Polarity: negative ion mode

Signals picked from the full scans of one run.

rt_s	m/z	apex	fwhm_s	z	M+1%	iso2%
451	183.016	1.4e1	12	-	-	-
451	187.982	7.1e0	4	-	-	-
451	127.942	6.1e0	3	-	-	-
452	100.935	3.8e1	23	-	-	-
453	112.983	9.1e0	6	-	-	-
453	118.996	9.1e0	5	-	-	-
454	144.931	2.1e1	7	-	-	-
454	128.931	5.1e0	5	-	-	-
455	605.292	7.1e0	3	-	-	-
456	115.923	4.2e1	7	-	-	-
456	125.932	1.1e1	3	-	-	-
457	206.976	3.5e1	11	-	-	-
457	190.931	1.1e1	6	-	-	-
457	171.877	8.1e0	4	-	-	-
457	189.861	6.1e0	3	-	-	-
458	135.908	7.1e0	5	-	-	-
458	127.937	6.1e0	4	-	-	-
459	100.934	4.5e1	8	-	-	-
459	178.982	1.7e1	3	-	-	-
459	126.937	5.1e0	5	-	-	-
459	103.922	1.5e1	6	-	-	-
459	118.997	8.1e0	4	-	-	-
460	144.924	2.6e1	7	-	-	-
461	134.989	1.4e1	9	-	-	-
461	114.938	1.6e1	9	-	-	-
461	134.895	8.1e0	9	-	-	-
461	112.994	6.1e0	3	-	-	-
462	217.863	1.3e1	3	-	-	-
462	352.855	1.1e1	7	-	-	-
462	102.951	3.9e1	36	-	-	-
464	151.928	5.1e0	4	-	-	-
465	145.933	1.9e1	7	-	-	-
465	118.993	9.1e0	9	-	-	-
465	217.862	8.1e0	3	-	-	-
465	190.934	1.0e1	4	-	-	-
466	129.934	8.1e0	4	-	-	-
467	218.857	1.0e1	3	-	-	-
467	171.936	7.1e0	6	-	-	-
467	174.877	1.6e1	4	-	-	-
468	162.985	1.7e1	9	-	-	-
468	206.977	3.2e1	12	-	-	-
468	101.944	1.9e1	5	-	-	-
468	118.998	8.1e0	5	-	-	-
469	117.932	1.8e1	3	-	-	-
469	144.927	2.3e1	6	-	-	-
469	135.900	7.2e0	4	-	-	-
470	103.921	1.9e1	11	-	-	-
470	134.893	8.1e0	4	-	-	-
470	125.873	6.1e0	3	-	-	-
471	190.932	1.0e1	3	-	-	-
472	188.865	9.9e0	6	-	-	-
472	178.982	1.0e1	4	-	-	-
473	118.997	9.1e0	5	-	-	-
473	206.921	5.1e0	5	-	-	-
474	112.989	8.1e0	15	-	-	-
474	100.934	3.6e1	22	-	-	-
475	117.930	2.3e1	16	-	-	-
475	178.987	1.4e1	5	-	-	-
475	173.877	2.0e1	8	-	-	-
475	125.930	1.5e1	7	-	-	-
475	218.872	1.3e1	8	-	-	-
476	114.937	1.1e1	4	-	-	-
476	199.851	7.1e0	4	-	-	-
477	183.020	1.1e1	4	-	-	-
477	469.775	7.0e0	5	-	-	-
478	127.871	5.1e0	6	-	-	-
478	100.937	2.5e1	12	-	-	-
478	187.855	9.9e0	5	-	-	-
478	118.944	7.1e0	4	-	-	-
479	114.933	7.8e0	5	-	-	-
479	128.930	7.1e0	5	-	-	-
479	378.780	6.1e0	3	-	-	-
479	102.951	3.4e1	31	-	-	-
480	118.994	1.0e1	10	-	-	-
480	562.104	3.7e1	7	-	-	-
481	562.095	4.3e1	4	-	-	-
481	134.901	1.0e1	7	-	-	-
481	563.099	3.4e1	4	-	-	-
481	206.973	3.2e1	5	-	-	-
481	103.924	1.8e1	5	-	-	-
481	169.885	1.0e1	2	-	-	-
482	517.106	1.5e1	4	-	-	-
482	135.908	8.1e0	3	-	-	-
483	263.868	6.1e0	3	-	-	-
483	634.032	1.3e1	4	-	-	-
484	125.932	1.5e1	9	-	-	-
484	162.982	1.7e1	7	-	-	-
484	190.931	1.3e1	7	-	-	-
484	179.908	5.1e0	3	-	-	-
485	563.108	3.0e1	7	-	-	-
485	206.977	3.0e1	6	-	-	-
485	145.932	2.6e1	11	-	-	-
485	126.940	1.0e1	2	-	-	-
485	178.977	1.7e1	7	-	-	-
485	101.954	8.1e0	8	-	-	-
486	112.987	9.4e0	9	-	-	-
486	171.872	6.1e0	5	-	-	-
487	125.930	1.5e1	4	-	-	-
487	217.856	1.1e1	6	-	-	-
487	173.928	6.1e0	4	-	-	-
487	190.933	1.2e1	4	-	-	-
487	101.943	1.1e1	6	-	-	-
487	235.924	8.1e0	6	-	-	-
487	469.793	7.5e0	5	-	-	-
487	135.903	7.1e0	4	-	-	-
488	118.928	1.1e1	3	-	-	-
488	127.874	9.1e0	4	-	-	-
488	206.981	2.7e1	4	-	-	-
488	134.990	1.1e1	6	-	-	-
489	103.922	1.9e1	10	-	-	-
489	174.876	1.4e1	8	-	-	-
490	117.928	2.4e1	5	-	-	-
490	677.136	5.1e0	6	-	-	-
491	105.938	5.1e0	7	-	-	-
492	134.892	8.1e0	4	-	-	-
493	137.012	3.9e1	32	-	-	-
493	144.926	2.3e1	6	-	-	-
493	162.986	2.2e1	6	-	-	-
493	511.261	2.0e1	3	-	-	-
495	562.104	1.7e1	5	-	-	-
495	199.857	7.1e0	5	-	-	-
496	352.858	1.3e1	4	-	-	-
496	135.901	9.1e0	4	-	-	-
496	180.974	8.7e0	4	-	-	-
497	206.916	7.1e0	6	-	-	-
497	188.862	6.1e0	5	-	-	-
498	100.935	3.4e1	11	-	-	-
498	178.983	1.2e1	4	-	-	-
498	112.988	9.1e0	5	-	-	-
498	147.895	6.7e0	3	-	-	-
499	162.983	2.3e1	12	-	-	-
499	118.997	1.0e1	2	-	-	-
499	154.943	9.1e0	4	-	-	-
500	125.931	2.2e1	12	-	-	-
500	173.875	2.1e1	15	-	-	-
500	118.932	1.0e1	7	-	-	-
500	352.855	1.0e1	4	-	-	-
501	178.978	1.5e1	10	-	-	-
501	171.876	8.8e0	5	-	-	-
501	102.951	3.7e1	13	-	-	-
501	134.993	1.3e1	4	-	-	-
501	112.984	7.5e0	5	-	-	-
502	144.927	2.6e1	6	-	-	-
502	118.993	7.1e0	6	-	-	-
502	146.894	6.1e0	2	-	-	-
502	145.932	2.6e1	10	-	-	-
503	206.975	3.4e1	18	-	-	-
503	218.870	1.5e1	6	-	-	-
504	130.887	6.1e0	2	-	-	-
505	103.921	2.0e1	7	-	-	-
505	272.792	8.1e0	4	-	-	-
506	223.031	8.1e0	5	-	-	-
506	165.909	6.1e0	4	-	-	-
507	134.988	1.2e1	5	-	-	-
507	144.930	2.1e1	4	-	-	-
507	118.936	1.6e1	7	-	-	-
507	190.930	1.4e1	9	-	-	-
508	171.875	9.1e0	3	-	-	-
508	162.986	1.6e1	3	-	-	-
508	378.776	1.0e1	2	-	-	-
509	146.943	2.2e1	14	-	-	-
510	114.940	1.6e1	3	-	-	-
510	218.876	1.4e1	5	-	-	-
510	187.977	8.1e0	4	-	-	-
511	183.013	1.1e1	4	-	-	-
511	103.922	1.9e1	39	-	-	-
511	162.981	1.6e1	3	-	-	-
512	217.864	1.0e1	4	-	-	-
512	118.997	9.1e0	4	-	-	-
513	145.932	2.2e1	3	-	-	-
514	144.927	2.7e1	6	-	-	-
514	118.933	1.1e1	10	-	-	-
514	110.956	5.1e0	7	-	-	-
515	102.952	3.5e1	11	-	-	-
515	112.985	8.1e0	4	-	-	-
516	114.940	1.7e1	4	-	-	-
517	162.985	1.7e1	8	-	-	-
517	134.892	8.1e0	7	-	-	-
518	183.021	1.9e1	5	-	-	-
519	154.937	6.1e0	3	-	-	-
519	206.981	3.1e1	8	-	-	-
520	102.950	4.1e1	43	-	-	-
520	190.929	1.1e1	6	-	-	-
520	206.974	3.7e1	5	-	-	-
520	188.861	7.6e0	3	-	-	-
520	162.935	6.1e0	6	-	-	-
520	104.934	5.8e0	7	-	-	-
521	147.886	5.1e0	6	-	-	-
522	173.875	2.0e1	15	-	-	-
522	101.938	1.6e1	4	-	-	-
522	134.991	1.3e1	4	-	-	-
522	262.864	1.5e1	4	-	-	-
523	174.880	1.5e1	6	-	-	-
524	187.853	1.1e1	4	-	-	-
524	171.932	9.5e0	4	-	-	-
524	102.952	3.4e1	4	-	-	-
524	114.936	1.2e1	7	-	-	-
525	178.982	1.3e1	5	-	-	-
525	183.014	1.2e1	4	-	-	-
525	180.900	5.6e0	4	-	-	-
526	125.886	6.1e0	7	-	-	-
526	147.892	5.1e0	5	-	-	-
526	146.938	2.3e1	7	-	-	-
527	117.930	3.4e1	17	-	-	-
527	112.987	1.2e1	8	-	-	-
528	127.937	9.1e0	7	-	-	-
528	125.929	2.5e1	20	-	-	-
529	135.903	9.6e0	12	-	-	-
529	173.933	6.1e0	7	-	-	-
529	118.933	1.1e1	4	-	-	-
530	126.932	7.1e0	7	-	-	-
531	134.899	1.0e1	5	-	-	-
531	200.859	7.0e0	4	-	-	-
531	113.929	6.1e0	3	-	-	-
532	137.010	4.5e1	23	-	-	-
532	114.938	1.6e1	5	-	-	-
533	206.975	2.7e1	3	-	-	-
533	145.933	2.8e1	22	-	-	-
534	118.994	9.7e0	8	-	-	-
535	134.895	1.3e1	11	-	-	-
535	165.915	6.1e0	6	-	-	-
535	190.926	1.3e1	4	-	-	-
535	272.787	1.0e1	4	-	-	-
535	190.878	5.3e0	3	-	-	-
536	146.938	2.0e1	4	-	-	-
536	162.987	1.4e1	8	-	-	-
536	114.935	1.2e1	4	-	-	-
536	135.899	7.6e0	7	-	-	-
536	217.857	7.1e0	5	-	-	-
536	134.994	1.3e1	5	-	-	-
537	144.924	3.4e1	17	-	-	-
537	125.931	2.5e1	18	-	-	-
538	647.018	3.9e1	12	-	-	-
538	678.016	1.8e1	5	-	-	-
538	447.136	1.5e1	6	-	-	-
538	178.980	9.0e0	7	-	-	-
538	486.100	6.1e0	5	-	-	-
539	511.098	4.1e1	7	-	-	-
539	528.091	2.8e1	4	-	-	-
539	183.016	1.5e1	4	-	-	-
539	648.021	2.0e1	9	-	-	-
540	145.936	2.2e1	4	-	-	-
540	173.870	1.8e1	10	-	-	-
540	134.989	1.3e1	6	-	-	-
540	536.063	7.1e0	4	-	-	-
540	180.978	6.1e0	5	-	-	-
540	825.237	5.3e0	3	-	-	-
541	657.012	6.7e0	2	-	-	-
542	137.011	3.9e1	16	-	-	-
542	112.985	1.1e1	6	-	-	-
543	103.926	1.9e1	6	-	-	-
543	199.853	1.2e1	4	-	-	-
544	165.910	5.1e0	6	-	-	-
544	125.931	2.1e1	2	-	-	-
544	101.938	1.9e1	10	-	-	-
544	162.984	1.8e1	9	-	-	-
545	118.929	1.7e1	7	-	-	-
545	352.853	9.0e0	6	-	-	-
546	236.106	3.3e1	9	-	-	-
546	117.929	3.1e1	7	-	-	-
546	221.156	2.3e1	7	-	-	-
546	293.183	2.1e1	7	-	-	-
547	173.933	6.1e0	3	-	-	-
547	531.098	5.6e1	6	-	-	-
548	110.951	1.1e1	3	-	-	-
548	438.107	8.3e0	4	-	-	-
548	235.931	8.1e0	5	-	-	-
549	117.931	3.4e1	2	-	-	-
549	206.974	2.8e1	4	-	-	-
549	112.989	1.2e1	5	-	-	-
550	162.984	2.2e1	8	-	-	-
550	146.939	2.7e1	21	-	-	-
551	144.924	3.2e1	5	-	-	-
551	126.934	7.1e0	4	-	-	-
551	128.933	7.1e0	15	-	-	-
551	142.941	5.1e0	4	-	-	-
552	187.985	9.1e0	5	-	-	-
552	114.937	1.7e1	9	-	-	-
552	103.922	1.6e1	3	-	-	-
552	217.863	1.2e1	10	-	-	-
553	556.014	1.8e1	3	-	-	-
553	178.978	1.1e1	7	-	-	-
554	144.926	3.7e1	28	-	-	-
554	218.870	2.2e1	4	-	-	-
554	646.999	1.7e1	3	-	-	-
554	190.926	9.1e0	5	-	-	-
554	557.012	7.1e0	2	-	-	-
555	511.090	2.1e1	4	-	-	-
555	680.008	5.1e0	5	-	-	-
555	137.010	3.5e1	10	-	-	-
556	183.018	1.3e1	4	-	-	-
557	531.091	5.5e1	13	-	-	-
557	145.932	2.8e1	3	-	-	-
557	172.872	1.1e1	8	-	-	-
557	501.130	9.1e0	3	-	-	-
558	103.922	1.7e1	8	-	-	-
558	188.910	5.1e0	5	-	-	-
559	114.939	1.8e1	5	-	-	-
559	118.932	1.4e1	5	-	-	-
559	221.156	1.0e1	4	-	-	-
559	647.022	2.1e1	5	-	-	-
560	206.977	2.7e1	6	-	-	-
560	145.936	2.5e1	6	-	-	-
561	114.946	1.3e1	7	-	-	-
561	235.929	9.1e0	5	-	-	-
561	173.877	1.8e1	11	-	-	-
562	647.011	1.5e1	3	-	-	-
562	134.894	1.2e1	8	-	-	-
562	127.940	1.1e1	7	-	-	-
562	678.000	7.6e0	5	-	-	-
562	101.930	7.4e0	3	-	-	-
563	221.160	1.6e1	5	-	-	-
564	172.865	1.3e1	4	-	-	-
564	125.872	6.1e0	3	-	-	-
565	187.981	1.1e1	8	-	-	-
565	647.339	5.1e0	4	-	-	-
566	293.180	1.0e1	4	-	-	-
566	118.999	9.0e0	5	-	-	-
566	126.932	8.1e0	4	-	-	-
566	130.885	5.1e0	5	-	-	-
566	180.975	5.1e0	6	-	-	-
566	236.111	2.0e1	4	-	-	-
566	178.986	1.1e1	5	-	-	-
567	368.983	4.5e1	4	-	-	-
567	137.010	3.8e1	22	-	-	-
567	217.865	1.0e1	4	-	-	-
568	146.936	1.7e1	6	-	-	-
568	134.989	1.0e1	4	-	-	-
568	110.957	6.1e0	4	-	-	-
569	209.924	5.7e0	3	-	-	-
569	117.929	3.2e1	11	-	-	-
569	134.899	1.0e1	5	-	-	-
570	102.949	3.2e1	11	-	-	-
570	171.873	8.1e0	4	-	-	-
570	113.930	7.1e0	4	-	-	-
570	235.930	7.1e0	4	-	-	-
570	293.174	1.2e1	3	-	-	-
571	101.936	1.5e1	4	-	-	-
572	125.931	3.6e1	28	-	-	-
572	145.931	2.6e1	9	-	-	-
572	183.018	1.7e1	3	-	-	-
573	118.929	1.3e1	6	-	-	-
573	190.925	1.3e1	15	-	-	-
573	112.985	6.5e0	11	-	-	-
573	160.903	5.7e0	3	-	-	-
574	368.983	4.1e1	3	-	-	-
574	135.904	8.1e0	2	-	-	-
575	173.875	1.8e1	4	-	-	-
575	200.862	8.1e0	3	-	-	-
575	175.881	7.1e0	9	-	-	-
576	187.855	1.1e1	3	-	-	-
576	206.975	2.9e1	8	-	-	-
577	100.934	4.5e1	48	-	-	-
577	101.936	1.7e1	5	-	-	-
577	165.905	7.6e0	6	-	-	-
577	172.866	1.3e1	4	-	-	-
577	339.201	9.1e0	6	-	-	-
577	176.866	6.2e0	4	-	-	-
578	187.981	1.0e1	5	-	-	-
578	217.872	9.1e0	4	-	-	-
579	117.932	2.5e1	4	-	-	-
581	103.922	1.9e1	23	-	-	-
581	134.991	1.1e1	4	-	-	-
582	118.994	1.3e1	14	-	-	-
582	147.893	6.1e0	3	-	-	-
582	117.928	2.6e1	4	-	-	-
582	172.872	1.2e1	8	-	-	-
582	135.905	8.1e0	3	-	-	-
582	112.985	6.1e0	4	-	-	-
583	162.986	2.0e1	8	-	-	-
584	114.935	1.8e1	10	-	-	-
584	134.900	1.1e1	2	-	-	-
584	102.951	3.6e1	78	-	-	-
584	146.940	2.5e1	7	-	-	-
585	180.904	7.1e0	5	-	-	-
586	262.869	1.4e1	4	-	-	-
587	134.990	1.3e1	7	-	-	-
587	183.019	1.1e1	8	-	-	-
587	173.877	2.1e1	5	-	-	-
587	272.786	1.2e1	4	-	-	-
587	187.980	1.2e1	5	-	-	-
587	172.866	1.1e1	5	-	-	-
587	176.856	7.1e0	4	-	-	-
588	217.862	1.2e1	6	-	-	-
589	368.979	3.4e1	6	-	-	-
589	125.876	9.1e0	5	-	-	-
590	154.941	7.1e0	6	-	-	-
590	531.282	3.5e1	6	-	-	-
591	378.785	9.9e0	3	-	-	-
591	218.874	1.1e1	4	-	-	-
591	173.932	5.1e0	6	-	-	-
592	117.930	3.6e1	12	-	-	-
592	532.274	1.3e1	8	-	-	-
592	127.940	9.1e0	4	-	-	-
592	173.872	1.4e1	8	-	-	-
592	183.014	1.3e1	6	-	-	-
592	630.194	9.1e0	3	-	-	-
592	143.993	8.9e0	5	-	-	-
593	198.864	7.1e0	5	-	-	-
594	249.189	2.1e1	8	-	-	-
